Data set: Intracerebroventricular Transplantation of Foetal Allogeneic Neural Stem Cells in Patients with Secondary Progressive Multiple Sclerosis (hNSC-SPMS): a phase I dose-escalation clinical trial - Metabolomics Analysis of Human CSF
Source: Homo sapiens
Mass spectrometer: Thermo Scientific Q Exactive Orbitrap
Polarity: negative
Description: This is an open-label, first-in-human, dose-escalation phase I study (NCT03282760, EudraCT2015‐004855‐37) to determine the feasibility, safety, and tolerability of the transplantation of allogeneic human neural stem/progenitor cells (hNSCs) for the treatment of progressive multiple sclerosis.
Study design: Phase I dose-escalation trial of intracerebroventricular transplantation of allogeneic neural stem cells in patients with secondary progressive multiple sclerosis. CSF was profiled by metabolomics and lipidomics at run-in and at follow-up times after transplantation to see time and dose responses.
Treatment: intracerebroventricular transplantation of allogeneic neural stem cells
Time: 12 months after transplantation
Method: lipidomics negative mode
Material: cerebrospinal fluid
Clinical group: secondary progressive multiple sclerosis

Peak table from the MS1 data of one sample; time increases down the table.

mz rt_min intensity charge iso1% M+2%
239.140 2.22 4.7e4 - - -
500.073 2.22 4.0e4 - - -
431.087 2.22 3.2e4 - - -
322.051 2.23 1.2e5 - - -
221.049 2.23 7.9e4 - - -
223.123 2.23 6.6e4 - - -
613.076 2.23 5.2e4 - - -
337.206 2.23 5.0e4 - - -
243.036 2.23 4.6e4 - - -
527.020 2.23 4.0e4 - - -
250.145 2.23 3.7e4 - - -
685.116 2.23 3.6e4 - - -
465.093 2.23 3.5e4 - - -
238.956 2.23 2.9e4 - - -
143.070 2.23 2.5e4 - - -
194.118 2.23 2.3e4 - - -
209.093 2.23 2.1e4 - - -
171.019 2.23 1.6e4 - - -
595.101 2.24 1.1e5 1 55 46
463.095 2.24 8.5e4 - - -
215.009 2.24 4.6e4 - - -
203.029 2.24 4.5e4 - - -
390.882 2.24 4.5e4 - - -
171.113 2.24 3.5e4 - - -
285.065 2.24 3.4e4 - - -
509.118 2.24 3.0e4 - - -
156.980 2.24 2.5e4 - - -
237.044 2.24 2.4e4 - - -
238.671 2.25 1.1e5 - - -
212.129 2.25 4.9e4 - - -
213.149 2.25 4.5e4 - - -
250.156 2.25 4.0e4 - - -
284.974 2.25 4.0e4 - - -
226.144 2.25 3.7e4 - - -
221.154 2.26 5.9e4 - - -
297.244 2.27 1.0e5 - - -
391.020 2.27 8.4e4 - - -
224.129 2.27 2.6e4 - - -
236.977 2.27 2.5e4 - - -
158.081 2.27 1.8e4 - - -
432.305 2.28 5.4e4 - - -
381.232 2.28 4.8e4 - - -
140.070 2.29 8.1e4 - - -
433.103 2.29 5.1e4 - - -
185.118 2.29 3.6e4 - - -
210.113 2.29 3.1e4 - - -
170.081 2.29 3.0e4 - - -
277.184 2.29 3.0e4 - - -
377.021 2.29 1.7e4 - - -
165.264 2.29 1.1e5 - - -
169.034 2.29 7.2e4 - - -
213.025 2.29 3.5e4 - - -
152.967 2.30 1.1e5 - - -
225.061 2.30 1.1e5 - - -
247.031 2.30 1.0e5 - - -
193.035 2.30 8.9e4 - - -
305.198 2.30 6.4e4 - - -
207.087 2.30 6.1e4 - - -
153.002 2.30 5.6e4 - - -
147.029 2.30 5.6e4 - - -
279.233 2.30 5.4e4 - - -
195.014 2.30 5.3e4 - - -
133.985 2.30 5.3e4 - - -
151.987 2.30 4.4e4 - - -
168.019 2.30 4.0e4 - - -
255.196 2.30 3.6e4 - - -
152.985 2.30 2.6e4 - - -
187.022 2.30 2.6e4 - - -
211.046 2.31 5.6e4 - - -
179.019 2.31 5.3e4 - - -
136.972 2.31 2.9e4 - - -
301.078 2.31 2.7e4 - - -
165.815 2.31 2.0e4 - - -
298.247 2.31 2.0e4 - - -
132.977 2.31 1.8e4 - - -
157.086 2.32 4.0e4 - - -
169.016 2.32 3.5e4 - - -
143.107 2.32 3.4e4 - - -
271.228 2.32 2.2e4 - - -
220.109 2.32 1.8e4 - - -
433.012 2.33 1.1e5 - - -
508.030 2.33 7.4e4 - - -
490.999 2.33 6.2e4 - - -
493.124 2.33 5.5e4 - - -
506.052 2.33 4.6e4 - - -
197.129 2.33 4.4e4 - - -
250.156 2.33 3.5e4 - - -
173.071 2.33 2.1e4 - - -
134.046 2.33 1.3e4 - - -
507.139 2.34 1.1e5 1 35 -
418.959 2.34 1.0e5 - - -
244.997 2.34 1.0e5 - - -
287.045 2.34 8.3e4 - - -
154.946 2.34 6.8e4 - - -
517.030 2.34 6.7e4 - - -
565.018 2.34 6.2e4 - - -
655.069 2.34 5.4e4 - - -
266.963 2.34 5.2e4 - - -
473.109 2.34 4.4e4 - - -
227.986 2.34 4.3e4 - - -
685.115 2.34 4.3e4 - - -
302.023 2.34 4.0e4 - - -
507.048 2.34 3.7e4 - - -
579.070 2.35 1.0e5 - - -
488.108 2.35 7.9e4 - - -
305.964 2.35 7.8e4 - - -
479.109 2.35 7.5e4 - - -
274.972 2.35 6.9e4 - - -
580.070 2.35 6.5e4 - - -
306.961 2.35 6.5e4 - - -
345.032 2.35 6.2e4 - - -
389.282 2.35 6.2e4 - - -
491.090 2.35 4.6e4 - - -
653.086 2.35 4.6e4 - - -
582.105 2.35 4.4e4 - - -
300.012 2.35 2.9e4 - - -
237.044 2.35 2.5e4 - - -
241.156 2.35 2.4e4 - - -
194.093 2.35 1.8e4 - - -
170.118 2.36 8.2e4 - - -
604.088 2.36 5.7e4 - - -
821.117 2.36 4.7e4 - - -
255.659 2.36 3.1e4 - - -
431.087 2.36 3.0e4 - - -
156.102 2.36 1.5e4 - - -
397.245 2.37 5.6e4 - - -
434.320 2.37 4.5e4 - - -
407.266 2.37 4.3e4 - - -
613.076 2.37 4.1e4 - - -
699.077 2.37 3.0e4 - - -
161.071 2.37 2.6e4 - - -
219.113 2.37 2.5e4 - - -
270.182 2.37 2.5e4 - - -
235.145 2.37 1.9e4 - - -
147.055 2.37 1.7e4 - - -
203.029 2.38 3.8e4 - - -
211.145 2.38 2.7e4 - - -
194.118 2.38 1.9e4 - - -
202.029 2.38 4.9e4 - - -
453.092 2.38 3.9e4 - - -
313.042 2.39 5.1e4 - - -
655.421 2.39 4.6e4 - - -
321.211 2.39 4.4e4 - - -
371.120 2.39 4.2e4 - - -
184.097 2.40 2.8e4 - - -
598.130 2.42 9.7e4 1 49 -
439.069 2.42 3.9e4 - - -
170.081 2.42 3.2e4 - - -
317.072 2.43 8.0e4 - - -
224.676 2.43 7.5e4 - - -
224.670 2.43 6.9e4 - - -
179.904 2.43 6.7e4 - - -
239.163 2.43 6.4e4 - - -
149.199 2.43 5.7e4 - - -
430.687 2.43 5.2e4 - - -
573.089 2.43 4.9e4 - - -
188.129 2.43 4.8e4 - - -
199.133 2.43 3.7e4 - - -
390.312 2.43 3.5e4 - - -
473.283 2.43 3.4e4 - - -
143.070 2.43 3.3e4 - - -
157.035 2.43 2.8e4 - - -
168.066 2.43 2.7e4 - - -
151.050 2.43 2.6e4 - - -
166.993 2.43 2.5e4 - - -
154.086 2.44 8.8e4 - - -
172.097 2.44 4.0e4 - - -
155.081 2.44 3.5e4 - - -
662.056 2.45 9.9e4 1 63 -
554.346 2.45 9.0e4 - - -
236.971 2.45 8.9e4 - - -
283.029 2.45 5.0e4 - - -
143.107 2.45 3.7e4 - - -
167.090 2.45 3.1e4 - - -
147.029 2.45 2.8e4 - - -
228.160 2.46 8.5e4 - - -
192.981 2.46 5.3e4 - - -
203.029 2.46 4.6e4 - - -
215.009 2.46 4.0e4 - - -
185.118 2.46 3.7e4 - - -
143.045 2.47 6.4e4 - - -
182.082 2.47 4.5e4 - - -
433.103 2.47 3.7e4 - - -
157.061 2.47 3.0e4 - - -
221.129 2.47 5.1e4 - - -
683.092 2.47 4.5e4 - - -
259.119 2.48 8.2e4 - - -
144.065 2.48 2.8e4 - - -
223.124 2.49 1.1e5 - - -
639.033 2.49 5.8e4 - - -
327.094 2.49 5.1e4 - - -
580.362 2.50 7.0e4 - - -
527.020 2.50 5.9e4 - - -
434.011 2.50 5.2e4 - - -
494.070 2.50 7.3e4 - - -
485.095 2.50 4.7e4 - - -
600.109 2.50 4.3e4 - - -
451.094 2.50 4.2e4 - - -
464.097 2.50 3.8e4 - - -
613.076 2.51 9.5e4 1 53 -
